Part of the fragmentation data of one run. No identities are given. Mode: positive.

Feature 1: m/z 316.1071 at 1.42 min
peak 149.057 I=999; peak 177.088 I=525; peak 105.032 I=365; peak 150.060 I=263; peak 178.092 I=84; peak 123.043 I=56; peak 299.124 I=46; peak 106.034 I=35; peak 150.091 I=35; peak 265.259 I=34; peak 313.271 I=34; peak 232.092 I=32; peak 249.002 I=32; peak 292.030 I=32; peak 299.257 I=32; peak 151.056 I=31; peak 157.083 I=31; peak 296.210 I=31

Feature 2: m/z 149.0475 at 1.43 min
peak 105.032 I=999; peak 106.034 I=171; peak 119.053 I=70; peak 126.040 I=65; peak 107.089 I=62; peak 116.980 I=62; peak 132.002 I=62; peak 139.064 I=60; peak 108.856 I=58; peak 129.033 I=58; peak 130.010 I=55; peak 113.963 I=53; peak 126.997 I=53; peak 114.959 I=48; peak 115.008 I=48; peak 116.046 I=48; peak 121.037 I=46

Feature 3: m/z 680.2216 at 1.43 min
peak 365.134 I=999; peak 337.102 I=649; peak 366.137 I=319; peak 338.104 I=120; peak 367.139 I=63; peak 339.108 I=43; peak 568.551 I=26; peak 307.136 I=23; peak 365.053 I=22; peak 495.085 I=22; peak 243.103 I=21; peak 655.036 I=21; peak 484.342 I=20

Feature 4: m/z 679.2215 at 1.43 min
peak 365.133 I=999; peak 337.102 I=700; peak 366.137 I=215; peak 338.107 I=130; peak 367.138 I=47; peak 105.030 I=39; peak 440.260 I=35; peak 349.151 I=34; peak 542.559 I=30; peak 203.041 I=29; peak 270.992 I=29; peak 308.199 I=29; peak 369.114 I=27; peak 177.083 I=26; peak 333.203 I=26; peak 453.876 I=26; peak 635.302 I=26; peak 154.156 I=25

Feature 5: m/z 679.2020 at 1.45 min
peak 365.133 I=999; peak 337.102 I=549; peak 366.137 I=340; peak 338.106 I=190; peak 367.140 I=71; peak 339.107 I=48; peak 502.033 I=31; peak 269.038 I=28; peak 372.847 I=28; peak 216.975 I=26; peak 279.010 I=26; peak 335.185 I=26; peak 491.469 I=26; peak 492.223 I=26; peak 651.556 I=25; peak 142.987 I=24; peak 399.044 I=24; peak 363.168 I=23

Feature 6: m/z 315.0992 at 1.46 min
peak 149.057 I=999; peak 177.089 I=308; peak 105.033 I=294; peak 150.063 I=124; peak 178.089 I=93; peak 313.159 I=89; peak 151.067 I=54; peak 291.046 I=43; peak 221.079 I=40; peak 106.035 I=36; peak 126.054 I=36; peak 279.003 I=34; peak 161.098 I=32; peak 298.243 I=32; peak 313.214 I=32; peak 155.034 I=31; peak 160.989 I=31; peak 211.079 I=31

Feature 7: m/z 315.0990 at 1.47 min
peak 149.058 I=999; peak 105.032 I=376; peak 177.088 I=329; peak 150.061 I=73; peak 151.037 I=51; peak 178.090 I=46; peak 313.161 I=46; peak 106.037 I=38; peak 235.240 I=29; peak 252.971 I=28; peak 177.123 I=27; peak 109.065 I=24; peak 176.922 I=24; peak 273.104 I=24; peak 279.226 I=24; peak 179.094 I=23; peak 200.049 I=23; peak 251.906 I=23

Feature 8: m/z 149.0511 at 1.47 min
peak 105.031 I=999; peak 142.047 I=141; peak 130.006 I=119; peak 133.016 I=115; peak 146.031 I=106; peak 90.023 I=93; peak 118.059 I=88; peak 140.040 I=84

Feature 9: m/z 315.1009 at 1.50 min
peak 149.058 I=999; peak 177.089 I=308; peak 105.032 I=272; peak 150.062 I=115; peak 313.158 I=53; peak 178.091 I=47; peak 106.036 I=40; peak 151.065 I=36; peak 295.188 I=35; peak 148.819 I=22; peak 249.102 I=22; peak 133.061 I=21; peak 147.119 I=21; peak 313.272 I=21

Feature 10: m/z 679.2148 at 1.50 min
peak 365.133 I=999; peak 337.103 I=708; peak 366.135 I=399; peak 338.103 I=185; peak 367.135 I=51; peak 591.403 I=35; peak 383.086 I=34; peak 339.106 I=33; peak 437.523 I=33; peak 487.760 I=31; peak 356.992 I=30; peak 522.106 I=30; peak 617.785 I=30; peak 449.081 I=29; peak 224.978 I=28; peak 541.989 I=28; peak 553.627 I=28; peak 105.031 I=26

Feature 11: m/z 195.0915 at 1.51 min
peak 105.032 I=999; peak 123.042 I=238; peak 106.034 I=125; peak 177.094 I=92; peak 124.044 I=69; peak 169.970 I=59; peak 110.101 I=56; peak 165.091 I=56; peak 165.045 I=54; peak 171.008 I=54; peak 179.989 I=51; peak 107.036 I=49

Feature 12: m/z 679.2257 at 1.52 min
peak 365.133 I=999; peak 337.102 I=664; peak 366.134 I=308; peak 338.106 I=105; peak 337.207 I=36; peak 97.100 I=31; peak 165.158 I=30; peak 383.102 I=30; peak 178.998 I=28; peak 247.070 I=28; peak 197.009 I=27; peak 581.528 I=27; peak 149.055 I=26; peak 371.049 I=26; peak 459.028 I=26; peak 487.141 I=26; peak 216.103 I=25; peak 238.081 I=25

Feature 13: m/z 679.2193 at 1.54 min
peak 365.133 I=999; peak 337.102 I=652; peak 366.136 I=303; peak 338.106 I=102; peak 367.141 I=91; peak 339.106 I=28; peak 502.037 I=22; peak 117.001 I=22; peak 536.339 I=21

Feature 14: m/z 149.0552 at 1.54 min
peak 149.057 I=999; peak 105.033 I=457; peak 113.961 I=125; peak 120.031 I=80; peak 121.031 I=77; peak 119.042 I=74; peak 134.036 I=65; peak 141.971 I=62; peak 98.023 I=59; peak 129.038 I=56

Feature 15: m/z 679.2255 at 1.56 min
peak 365.134 I=999; peak 337.101 I=575; peak 366.135 I=333; peak 338.105 I=109; peak 367.136 I=63; peak 343.151 I=33; peak 344.153 I=33; peak 339.106 I=31; peak 164.086 I=27; peak 338.991 I=25; peak 384.071 I=24; peak 440.102 I=22; peak 550.950 I=22; peak 366.097 I=21; peak 430.206 I=20; peak 520.989 I=20

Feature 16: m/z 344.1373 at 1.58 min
peak 163.074 I=999; peak 105.032 I=271; peak 164.076 I=121

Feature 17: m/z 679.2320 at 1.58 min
peak 365.132 I=999; peak 337.102 I=729; peak 366.134 I=224; peak 338.106 I=96; peak 367.138 I=65; peak 339.115 I=38; peak 383.084 I=37; peak 337.196 I=31; peak 335.093 I=30; peak 340.116 I=27; peak 401.100 I=27; peak 275.108 I=26; peak 248.096 I=25; peak 257.066 I=25; peak 545.578 I=25; peak 434.033 I=24; peak 615.169 I=24; peak 209.022 I=22

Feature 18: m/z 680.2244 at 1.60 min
peak 365.132 I=999; peak 337.102 I=612; peak 366.134 I=242; peak 338.105 I=204; peak 367.137 I=81; peak 383.090 I=52; peak 105.034 I=44; peak 652.073 I=30; peak 300.938 I=28; peak 321.103 I=26; peak 333.969 I=25; peak 179.000 I=24; peak 293.926 I=24; peak 343.151 I=23; peak 479.070 I=23; peak 212.975 I=22; peak 227.262 I=22; peak 258.935 I=22

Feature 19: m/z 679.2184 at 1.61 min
peak 365.133 I=999; peak 337.103 I=762; peak 366.135 I=250; peak 338.107 I=131; peak 339.104 I=57; peak 367.139 I=47; peak 311.187 I=23

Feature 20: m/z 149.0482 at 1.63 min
peak 105.032 I=999; peak 106.035 I=143; peak 132.000 I=109; peak 121.105 I=93; peak 103.055 I=78; peak 147.047 I=74; peak 110.978 I=71; peak 130.008 I=71; peak 132.022 I=68; peak 128.017 I=62

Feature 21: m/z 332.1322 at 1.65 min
peak 149.058 I=999; peak 105.032 I=205; peak 150.061 I=106; peak 106.036 I=75; peak 313.281 I=44; peak 199.060 I=32; peak 235.039 I=30; peak 149.086 I=29; peak 263.055 I=29; peak 206.092 I=28; peak 315.121 I=28; peak 219.963 I=27; peak 151.067 I=25; peak 188.072 I=25; peak 292.972 I=25; peak 104.873 I=24; peak 151.040 I=24; peak 317.037 I=24

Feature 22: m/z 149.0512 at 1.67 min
peak 105.032 I=999; peak 139.004 I=168; peak 119.068 I=161; peak 121.097 I=155; peak 116.053 I=148; peak 132.002 I=123; peak 141.084 I=123; peak 147.042 I=123; peak 106.035 I=84

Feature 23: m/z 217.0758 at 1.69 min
peak 181.081 I=999; peak 105.033 I=678; peak 141.089 I=641; peak 177.038 I=528; peak 185.115 I=528; peak 175.112 I=490; peak 194.941 I=490; peak 199.099 I=490; peak 208.112 I=490; peak 97.063 I=471; peak 212.028 I=471; peak 172.047 I=433; peak 174.132 I=433; peak 179.002 I=433; peak 183.100 I=433; peak 197.014 I=433; peak 131.968 I=415; peak 199.133 I=415

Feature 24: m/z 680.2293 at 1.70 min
peak 365.133 I=999; peak 337.100 I=578; peak 366.135 I=308; peak 338.106 I=126; peak 367.143 I=48

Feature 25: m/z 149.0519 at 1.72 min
peak 105.031 I=999; peak 128.059 I=246; peak 125.035 I=239; peak 87.061 I=203; peak 147.042 I=188; peak 107.040 I=174; peak 111.009 I=174; peak 111.983 I=174; peak 138.038 I=166; peak 147.122 I=166; peak 97.990 I=159; peak 106.032 I=159; peak 113.959 I=159; peak 112.955 I=152; peak 127.044 I=152; peak 139.051 I=145; peak 130.088 I=137; peak 138.021 I=137

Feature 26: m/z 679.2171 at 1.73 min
peak 365.133 I=999; peak 337.103 I=665; peak 366.138 I=310; peak 338.104 I=141; peak 367.135 I=57; peak 344.161 I=35; peak 163.074 I=34; peak 246.121 I=29; peak 382.133 I=29; peak 580.618 I=27; peak 139.110 I=26; peak 167.972 I=26; peak 223.147 I=26; peak 222.990 I=25; peak 379.115 I=25; peak 383.203 I=25; peak 433.106 I=25; peak 481.122 I=25

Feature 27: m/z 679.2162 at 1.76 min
peak 365.133 I=999; peak 337.102 I=701; peak 366.137 I=271; peak 338.105 I=127; peak 339.110 I=45; peak 367.138 I=34

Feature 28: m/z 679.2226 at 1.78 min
peak 365.134 I=999; peak 337.103 I=554; peak 366.136 I=295; peak 338.105 I=136; peak 367.136 I=103; peak 105.035 I=46; peak 150.059 I=28; peak 163.076 I=27; peak 659.517 I=27; peak 291.008 I=26; peak 470.152 I=26; peak 226.884 I=25; peak 333.667 I=25; peak 321.120 I=24; peak 483.580 I=24; peak 409.231 I=23; peak 534.071 I=23; peak 235.121 I=22

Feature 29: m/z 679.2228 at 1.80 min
peak 365.133 I=999; peak 337.101 I=410; peak 366.137 I=216; peak 338.105 I=124; peak 367.138 I=55; peak 498.076 I=23; peak 223.088 I=22; peak 242.123 I=22; peak 401.219 I=22; peak 446.099 I=22; peak 139.046 I=21; peak 344.153 I=21; peak 651.540 I=21; peak 661.264 I=21; peak 193.097 I=20; peak 219.062 I=20; peak 268.051 I=20; peak 339.110 I=20

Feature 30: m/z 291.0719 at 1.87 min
peak 139.037 I=999; peak 123.042 I=440; peak 147.042 I=325; peak 207.063 I=230; peak 165.054 I=201; peak 201.110 I=176; peak 151.040 I=145; peak 169.052 I=97; peak 95.046 I=89; peak 111.042 I=87; peak 124.045 I=87; peak 148.048 I=87; peak 166.054 I=81; peak 163.038 I=79; peak 133.060 I=58; peak 107.050 I=56; peak 135.085 I=56; peak 140.040 I=56

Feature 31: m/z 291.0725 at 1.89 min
peak 139.037 I=999; peak 123.042 I=439; peak 147.042 I=202; peak 165.051 I=176; peak 124.045 I=135; peak 207.062 I=131; peak 273.073 I=129; peak 166.055 I=67; peak 201.111 I=67; peak 208.064 I=63; peak 91.052 I=59; peak 115.053 I=54; peak 151.035 I=54; peak 231.066 I=53; peak 289.136 I=53; peak 119.047 I=52; peak 163.036 I=45; peak 105.030 I=44

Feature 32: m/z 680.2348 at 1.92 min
peak 365.133 I=999; peak 337.103 I=513; peak 366.136 I=254; peak 338.103 I=104; peak 339.109 I=56; peak 367.142 I=35; peak 368.142 I=32; peak 139.037 I=25; peak 291.083 I=25

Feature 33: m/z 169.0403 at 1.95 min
peak 141.053 I=999; peak 126.031 I=260; peak 111.006 I=241; peak 123.078 I=241; peak 109.024 I=230; peak 96.086 I=172; peak 147.043 I=106; peak 121.044 I=102; peak 167.069 I=95; peak 167.108 I=95; peak 147.122 I=91; peak 155.037 I=91; peak 159.067 I=91; peak 107.084 I=88; peak 109.103 I=88; peak 137.049 I=88; peak 138.054 I=88; peak 157.073 I=88

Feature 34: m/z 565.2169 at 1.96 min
peak 365.134 I=999; peak 366.135 I=292; peak 291.086 I=105; peak 225.109 I=99; peak 251.129 I=75; peak 239.058 I=70; peak 367.137 I=70; peak 337.101 I=66; peak 338.101 I=57; peak 110.075 I=55; peak 253.265 I=50; peak 415.136 I=50; peak 240.067 I=48; peak 561.618 I=48; peak 453.295 I=46; peak 181.092 I=44; peak 456.216 I=44; peak 556.508 I=44

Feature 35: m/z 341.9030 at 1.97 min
peak 163.074 I=999; peak 105.031 I=354; peak 164.077 I=141; peak 106.034 I=36; peak 325.086 I=35; peak 285.281 I=27; peak 310.070 I=26; peak 163.021 I=25; peak 260.177 I=24; peak 291.820 I=24; peak 116.070 I=23; peak 258.091 I=23; peak 288.099 I=23; peak 141.086 I=22; peak 141.112 I=22; peak 226.026 I=22; peak 239.267 I=22; peak 160.990 I=21

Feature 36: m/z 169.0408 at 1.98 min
peak 141.052 I=999; peak 109.027 I=232; peak 142.057 I=127; peak 151.093 I=118; peak 151.071 I=116; peak 142.023 I=90; peak 109.062 I=85; peak 147.032 I=85; peak 111.005 I=81; peak 123.079 I=72; peak 128.992 I=68; peak 143.063 I=68; peak 126.030 I=61; peak 129.021 I=57; peak 137.093 I=57; peak 160.014 I=57; peak 123.046 I=55; peak 143.103 I=55

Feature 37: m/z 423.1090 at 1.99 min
peak 291.085 I=999; peak 139.037 I=511; peak 123.041 I=317; peak 223.094 I=255; peak 292.085 I=155; peak 165.055 I=116; peak 119.047 I=103; peak 205.159 I=97; peak 365.125 I=97; peak 127.042 I=94; peak 213.016 I=94; peak 237.098 I=91; peak 149.103 I=87; peak 344.003 I=87; peak 110.068 I=84; peak 131.053 I=81; peak 270.096 I=81; peak 272.089 I=81

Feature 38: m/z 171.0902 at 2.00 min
peak 169.047 I=999; peak 141.052 I=821; peak 126.029 I=151; peak 109.027 I=148; peak 155.070 I=122; peak 129.035 I=112; peak 142.056 I=109; peak 111.005 I=107; peak 154.024 I=95; peak 113.057 I=78; peak 138.040 I=70; peak 155.041 I=68; peak 115.076 I=63; peak 95.083 I=61; peak 143.060 I=61; peak 125.056 I=58; peak 125.093 I=58; peak 111.043 I=56

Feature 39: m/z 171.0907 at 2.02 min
peak 141.052 I=999; peak 169.047 I=668; peak 109.027 I=240; peak 126.030 I=117; peak 111.010 I=115; peak 128.037 I=94; peak 143.060 I=76; peak 108.019 I=71; peak 149.053 I=69; peak 107.085 I=66; peak 142.075 I=66; peak 148.021 I=66; peak 139.046 I=64; peak 111.036 I=59; peak 132.970 I=56; peak 154.016 I=56; peak 154.077 I=56; peak 97.061 I=54

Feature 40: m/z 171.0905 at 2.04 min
peak 169.046 I=999; peak 141.053 I=962; peak 125.056 I=341; peak 109.065 I=262; peak 109.027 I=229; peak 111.006 I=182; peak 126.030 I=159; peak 148.018 I=140; peak 99.004 I=121; peak 132.005 I=121; peak 155.066 I=121; peak 169.083 I=121; peak 142.062 I=117; peak 157.043 I=117; peak 95.080 I=112; peak 130.966 I=112; peak 151.962 I=112; peak 111.040 I=107

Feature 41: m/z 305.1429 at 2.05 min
peak 137.058 I=999; peak 123.040 I=232; peak 94.040 I=180; peak 122.033 I=149; peak 216.062 I=144; peak 221.059 I=144; peak 187.105 I=134; peak 240.157 I=134; peak 167.070 I=129; peak 205.083 I=129; peak 285.127 I=129; peak 129.101 I=124; peak 157.083 I=124; peak 258.056 I=124; peak 134.038 I=118; peak 136.928 I=118; peak 151.036 I=118; peak 163.051 I=118

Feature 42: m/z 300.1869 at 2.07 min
peak 137.058 I=999; peak 177.089 I=518; peak 105.031 I=422; peak 283.170 I=272; peak 257.245 I=250; peak 122.032 I=239; peak 285.281 I=154; peak 94.038 I=147; peak 133.084 I=147; peak 275.251 I=147; peak 241.093 I=143; peak 273.110 I=143; peak 285.187 I=125; peak 106.039 I=99; peak 201.096 I=99; peak 243.111 I=99; peak 121.101 I=95; peak 101.060 I=92

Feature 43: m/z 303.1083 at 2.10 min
peak 137.058 I=999; peak 122.033 I=226; peak 138.060 I=180; peak 285.281 I=80; peak 94.039 I=72; peak 286.281 I=66; peak 153.063 I=64; peak 274.108 I=61; peak 241.084 I=55; peak 273.106 I=55; peak 155.042 I=53; peak 192.060 I=52; peak 152.059 I=47; peak 123.036 I=44; peak 135.090 I=44; peak 203.066 I=44; peak 225.091 I=44; peak 282.014 I=44

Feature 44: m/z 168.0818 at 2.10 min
peak 149.116 I=999; peak 150.118 I=164; peak 131.105 I=159; peak 117.089 I=132; peak 111.011 I=119; peak 139.077 I=103; peak 105.032 I=101; peak 109.067 I=90; peak 147.029 I=90; peak 129.025 I=69; peak 112.043 I=67; peak 141.050 I=65; peak 123.048 I=60; peak 152.949 I=60; peak 155.036 I=60; peak 125.061 I=56; peak 137.056 I=56; peak 148.078 I=56

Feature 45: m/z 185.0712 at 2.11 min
peak 153.052 I=999; peak 154.060 I=389; peak 125.059 I=198; peak 170.057 I=122; peak 123.077 I=83; peak 141.956 I=73; peak 111.044 I=67; peak 123.041 I=66; peak 139.038 I=64; peak 155.067 I=60; peak 95.011 I=58; peak 165.085 I=58; peak 127.037 I=57; peak 110.037 I=52; peak 138.027 I=52; peak 174.973 I=42; peak 158.024 I=40; peak 105.032 I=39

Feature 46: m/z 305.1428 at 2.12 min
peak 137.057 I=999; peak 122.033 I=259; peak 138.060 I=202; peak 129.101 I=192; peak 94.039 I=147; peak 285.277 I=135; peak 151.071 I=116; peak 105.033 I=109; peak 285.104 I=90; peak 283.022 I=88; peak 201.103 I=66; peak 215.105 I=66; peak 303.189 I=66; peak 170.045 I=64; peak 278.098 I=64; peak 91.056 I=62; peak 155.051 I=62; peak 237.003 I=62

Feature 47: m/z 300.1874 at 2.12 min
peak 137.058 I=999; peak 177.089 I=571; peak 133.084 I=171; peak 122.034 I=153; peak 257.243 I=141; peak 105.033 I=113; peak 258.247 I=113; peak 178.092 I=90; peak 94.041 I=84; peak 283.173 I=82; peak 285.109 I=78; peak 197.056 I=68; peak 177.043 I=60; peak 169.071 I=52; peak 195.078 I=52; peak 153.070 I=50; peak 161.100 I=50; peak 199.087 I=50

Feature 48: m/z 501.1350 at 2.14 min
peak 137.058 I=999; peak 177.092 I=635; peak 430.153 I=439; peak 338.128 I=424; peak 319.120 I=393; peak 388.173 I=393; peak 232.080 I=363; peak 328.091 I=363; peak 145.019 I=348; peak 205.048 I=348; peak 384.149 I=348; peak 154.055 I=333; peak 434.916 I=333; peak 112.991 I=318; peak 165.038 I=318; peak 201.119 I=318; peak 240.055 I=318; peak 499.217 I=318

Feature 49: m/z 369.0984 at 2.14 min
peak 171.095 I=999; peak 366.133 I=907; peak 367.138 I=711; peak 174.009 I=371; peak 185.077 I=340; peak 147.070 I=330; peak 280.177 I=299; peak 311.044 I=278; peak 209.094 I=268; peak 227.070 I=268; peak 120.081 I=258; peak 146.031 I=247; peak 265.107 I=247; peak 135.114 I=237; peak 194.018 I=237; peak 236.064 I=237; peak 242.046 I=237; peak 283.116 I=237

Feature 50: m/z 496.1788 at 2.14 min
peak 185.079 I=999; peak 154.059 I=250; peak 347.129 I=246; peak 153.054 I=234; peak 186.081 I=175; peak 137.059 I=169; peak 311.112 I=133; peak 125.061 I=130; peak 209.077 I=130; peak 312.111 I=126; peak 317.116 I=120; peak 155.032 I=117; peak 263.091 I=107; peak 148.071 I=91; peak 435.198 I=91; peak 488.740 I=91; peak 150.076 I=88; peak 282.102 I=88

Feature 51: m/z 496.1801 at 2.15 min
peak 185.079 I=999; peak 153.053 I=368; peak 347.126 I=335; peak 154.058 I=222; peak 281.094 I=216; peak 125.058 I=159; peak 223.097 I=143; peak 337.100 I=143; peak 299.111 I=106; peak 315.093 I=106; peak 263.089 I=100; peak 191.053 I=96; peak 182.003 I=93; peak 317.121 I=93; peak 234.122 I=90; peak 252.122 I=90; peak 260.081 I=86; peak 330.123 I=83

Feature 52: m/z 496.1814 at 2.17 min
peak 185.078 I=999; peak 153.053 I=338; peak 347.134 I=217; peak 281.101 I=173; peak 186.083 I=141; peak 317.120 I=114; peak 125.058 I=100; peak 154.061 I=98; peak 299.116 I=87; peak 329.124 I=84; peak 251.088 I=80; peak 150.069 I=78; peak 337.107 I=75; peak 170.055 I=68; peak 197.079 I=68; peak 288.106 I=68; peak 406.128 I=66; peak 451.473 I=64

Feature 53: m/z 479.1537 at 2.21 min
peak 227.089 I=999; peak 281.100 I=876; peak 209.078 I=824; peak 185.079 I=650; peak 251.088 I=459; peak 115.038 I=322; peak 311.110 I=316; peak 197.078 I=273; peak 299.110 I=235; peak 194.055 I=220; peak 263.089 I=200; peak 317.117 I=157; peak 153.053 I=155; peak 182.056 I=141; peak 167.070 I=126; peak 236.067 I=120; peak 293.096 I=120; peak 163.061 I=118

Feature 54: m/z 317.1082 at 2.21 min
peak 149.058 I=999; peak 263.089 I=290; peak 105.032 I=288; peak 177.090 I=284; peak 197.077 I=238; peak 281.100 I=220; peak 194.053 I=215; peak 150.060 I=187; peak 227.090 I=179; peak 209.079 I=164; peak 182.058 I=150; peak 170.056 I=141; peak 195.060 I=123; peak 167.066 I=116; peak 251.089 I=116; peak 282.104 I=97; peak 139.037 I=83; peak 171.096 I=77

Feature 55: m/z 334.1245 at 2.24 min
peak 149.058 I=999; peak 150.061 I=259; peak 105.032 I=221; peak 167.068 I=184; peak 188.068 I=173; peak 205.090 I=129; peak 317.105 I=88; peak 159.090 I=86; peak 137.057 I=83; peak 189.065 I=67; peak 122.035 I=65; peak 260.078 I=58; peak 185.114 I=56; peak 151.064 I=50; peak 167.036 I=50; peak 135.117 I=48; peak 226.067 I=48; peak 299.157 I=48

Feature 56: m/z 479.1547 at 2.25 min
peak 227.089 I=999; peak 209.078 I=988; peak 281.099 I=839; peak 185.078 I=739; peak 194.053 I=691; peak 299.110 I=528; peak 197.078 I=434; peak 263.083 I=346; peak 178.060 I=270; peak 182.055 I=265; peak 251.088 I=262; peak 153.051 I=260; peak 179.030 I=241; peak 221.079 I=225; peak 317.120 I=222; peak 311.109 I=209; peak 133.047 I=201; peak 293.093 I=198

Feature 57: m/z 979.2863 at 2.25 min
peak 501.156 I=999; peak 502.158 I=257; peak 498.144 I=134; peak 186.081 I=97; peak 737.236 I=82; peak 506.130 I=71; peak 503.158 I=68; peak 185.081 I=64; peak 496.202 I=64; peak 347.123 I=57; peak 317.121 I=56; peak 227.089 I=52; peak 299.078 I=47; peak 499.137 I=47; peak 163.021 I=45; peak 175.992 I=45; peak 155.057 I=43; peak 497.201 I=43

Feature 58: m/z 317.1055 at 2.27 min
peak 149.058 I=999; peak 105.032 I=487; peak 177.088 I=365; peak 150.060 I=114; peak 106.036 I=82; peak 266.141 I=78; peak 179.033 I=76; peak 197.072 I=74; peak 263.086 I=72; peak 205.117 I=67; peak 301.124 I=61; peak 281.169 I=59; peak 297.008 I=59; peak 222.065 I=53; peak 130.072 I=51; peak 225.073 I=51; peak 281.103 I=48; peak 247.242 I=46

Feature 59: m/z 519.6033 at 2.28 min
peak 299.204 I=999; peak 223.091 I=874; peak 186.120 I=731; peak 365.137 I=696; peak 245.076 I=678; peak 510.512 I=678; peak 129.100 I=589; peak 337.102 I=553; peak 378.814 I=517; peak 507.498 I=517; peak 282.173 I=500; peak 321.108 I=500; peak 348.987 I=464; peak 480.481 I=464; peak 169.098 I=446; peak 213.141 I=446; peak 412.770 I=446; peak 110.070 I=428

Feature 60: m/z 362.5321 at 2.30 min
peak 163.073 I=999; peak 105.032 I=282; peak 343.153 I=153; peak 164.077 I=143; peak 143.116 I=111; peak 344.160 I=71; peak 129.101 I=52; peak 106.034 I=45; peak 171.108 I=41; peak 167.068 I=37; peak 274.094 I=32; peak 359.852 I=32; peak 306.176 I=31; peak 340.115 I=31; peak 165.089 I=30; peak 338.874 I=30; peak 116.050 I=29; peak 151.098 I=29

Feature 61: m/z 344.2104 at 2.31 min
peak 163.074 I=999; peak 105.032 I=507; peak 164.076 I=147; peak 327.194 I=80; peak 147.042 I=52; peak 106.036 I=46; peak 221.133 I=46; peak 153.052 I=43; peak 165.078 I=36; peak 159.025 I=34; peak 123.047 I=33; peak 313.070 I=32; peak 84.905 I=30; peak 211.854 I=30; peak 342.199 I=30; peak 181.049 I=29; peak 214.044 I=29; peak 247.048 I=29

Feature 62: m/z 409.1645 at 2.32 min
peak 347.109 I=999; peak 211.157 I=491; peak 405.155 I=474; peak 145.043 I=440; peak 185.090 I=440; peak 195.105 I=440; peak 240.135 I=440; peak 315.085 I=440; peak 95.087 I=423; peak 105.032 I=423; peak 123.115 I=406; peak 133.027 I=406; peak 251.045 I=406; peak 277.051 I=406; peak 342.120 I=406; peak 209.189 I=389; peak 222.080 I=389; peak 225.151 I=389

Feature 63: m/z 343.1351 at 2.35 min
peak 163.074 I=999; peak 105.032 I=440; peak 164.076 I=219; peak 285.083 I=36; peak 327.086 I=36; peak 154.053 I=34; peak 320.081 I=32; peak 211.094 I=31; peak 111.120 I=30; peak 113.057 I=30; peak 341.159 I=30; peak 311.215 I=29; peak 153.067 I=28; peak 212.033 I=28; peak 293.204 I=28; peak 93.043 I=27; peak 111.080 I=27; peak 151.071 I=27

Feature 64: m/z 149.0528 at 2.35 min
peak 149.057 I=999; peak 105.031 I=400; peak 123.075 I=127; peak 128.057 I=87; peak 138.063 I=72; peak 132.042 I=70; peak 105.062 I=55; peak 119.081 I=55

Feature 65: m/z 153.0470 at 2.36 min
peak 125.058 I=999; peak 93.031 I=280; peak 151.068 I=121; peak 110.034 I=108; peak 131.036 I=92; peak 123.077 I=81; peak 95.050 I=63; peak 110.092 I=60; peak 111.076 I=60; peak 114.061 I=60; peak 104.001 I=58; peak 143.051 I=56; peak 109.099 I=52; peak 119.086 I=52; peak 140.040 I=52; peak 107.001 I=50; peak 110.010 I=46; peak 96.047 I=44

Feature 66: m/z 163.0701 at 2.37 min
peak 105.031 I=999; peak 106.037 I=181; peak 143.039 I=89; peak 119.081 I=85; peak 105.918 I=82; peak 148.088 I=82; peak 135.080 I=78; peak 95.085 I=75; peak 122.024 I=75; peak 145.101 I=75; peak 150.015 I=75; peak 107.067 I=72; peak 128.061 I=72; peak 119.031 I=65; peak 137.058 I=65; peak 123.048 I=55; peak 123.079 I=48

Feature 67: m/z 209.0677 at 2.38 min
peak 105.030 I=999; peak 149.057 I=809; peak 123.077 I=555; peak 207.092 I=507; peak 127.073 I=460; peak 165.124 I=460; peak 111.078 I=444; peak 121.083 I=412; peak 193.128 I=412; peak 194.046 I=397; peak 95.047 I=381; peak 167.108 I=381; peak 170.074 I=381; peak 179.001 I=381; peak 149.096 I=365; peak 151.074 I=365; peak 197.009 I=365; peak 113.057 I=349

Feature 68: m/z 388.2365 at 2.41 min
peak 371.224 I=999; peak 133.085 I=358; peak 177.110 I=285; peak 372.226 I=235; peak 207.134 I=195; peak 221.137 I=127; peak 265.164 I=115; peak 327.200 I=101; peak 178.114 I=93; peak 149.092 I=87; peak 208.137 I=73; peak 209.152 I=71; peak 163.106 I=68; peak 283.169 I=65; peak 131.068 I=56; peak 161.052 I=56; peak 251.047 I=56; peak 151.120 I=51

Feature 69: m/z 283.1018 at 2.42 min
peak 265.141 I=999; peak 281.133 I=724; peak 195.177 I=524; peak 231.135 I=450; peak 117.068 I=337; peak 121.067 I=337; peak 153.060 I=325; peak 159.080 I=312; peak 184.039 I=312; peak 225.148 I=312; peak 207.146 I=300; peak 268.071 I=300; peak 128.983 I=287; peak 163.150 I=287; peak 189.124 I=287; peak 209.120 I=287; peak 111.081 I=275; peak 139.077 I=275

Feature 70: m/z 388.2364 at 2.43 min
peak 371.225 I=999; peak 133.084 I=317; peak 177.109 I=267; peak 372.228 I=223; peak 221.134 I=122; peak 327.203 I=104; peak 265.162 I=87; peak 239.149 I=66; peak 178.111 I=57; peak 209.153 I=53; peak 251.045 I=53; peak 129.101 I=50; peak 283.173 I=45; peak 217.078 I=43; peak 260.100 I=43; peak 163.073 I=42; peak 163.140 I=42; peak 207.136 I=42

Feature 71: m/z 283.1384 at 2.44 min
peak 281.097 I=999; peak 265.136 I=947; peak 193.089 I=894; peak 165.086 I=631; peak 281.133 I=579; peak 204.087 I=544; peak 99.046 I=526; peak 182.084 I=526; peak 106.073 I=491; peak 189.008 I=491; peak 103.072 I=473; peak 111.116 I=473; peak 135.117 I=473; peak 163.148 I=473; peak 209.005 I=456; peak 160.039 I=438; peak 111.080 I=421; peak 131.083 I=421

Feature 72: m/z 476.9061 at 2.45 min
peak 143.117 I=999; peak 171.111 I=985; peak 129.101 I=321; peak 299.204 I=306; peak 245.074 I=291; peak 285.157 I=291; peak 412.193 I=291; peak 299.116 I=269; peak 400.188 I=254; peak 135.046 I=216; peak 228.134 I=216; peak 116.033 I=209; peak 134.044 I=209; peak 321.691 I=209; peak 473.932 I=209; peak 358.697 I=201; peak 453.914 I=201; peak 132.120 I=194

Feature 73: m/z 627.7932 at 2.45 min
peak 283.150 I=999; peak 110.068 I=435; peak 365.131 I=419; peak 253.092 I=313; peak 265.141 I=309; peak 284.153 I=274; peak 352.155 I=274; peak 383.208 I=239; peak 333.681 I=235; peak 595.278 I=227; peak 337.196 I=223; peak 480.221 I=219; peak 458.226 I=208; peak 203.067 I=196; peak 221.076 I=188; peak 577.270 I=180; peak 354.689 I=172; peak 129.100 I=168

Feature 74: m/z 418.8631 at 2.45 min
peak 413.209 I=999; peak 412.876 I=962; peak 253.092 I=864; peak 106.048 I=723; peak 221.075 I=674; peak 417.194 I=429; peak 110.071 I=337; peak 401.212 I=325; peak 383.867 I=313; peak 398.206 I=270; peak 237.141 I=264; peak 228.126 I=257; peak 275.160 I=251; peak 140.031 I=245; peak 215.099 I=245; peak 220.104 I=239; peak 365.193 I=239; peak 401.155 I=239

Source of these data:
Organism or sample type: Homo sapiens
Mass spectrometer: maXis
Sample: material: skin swab
Dataset: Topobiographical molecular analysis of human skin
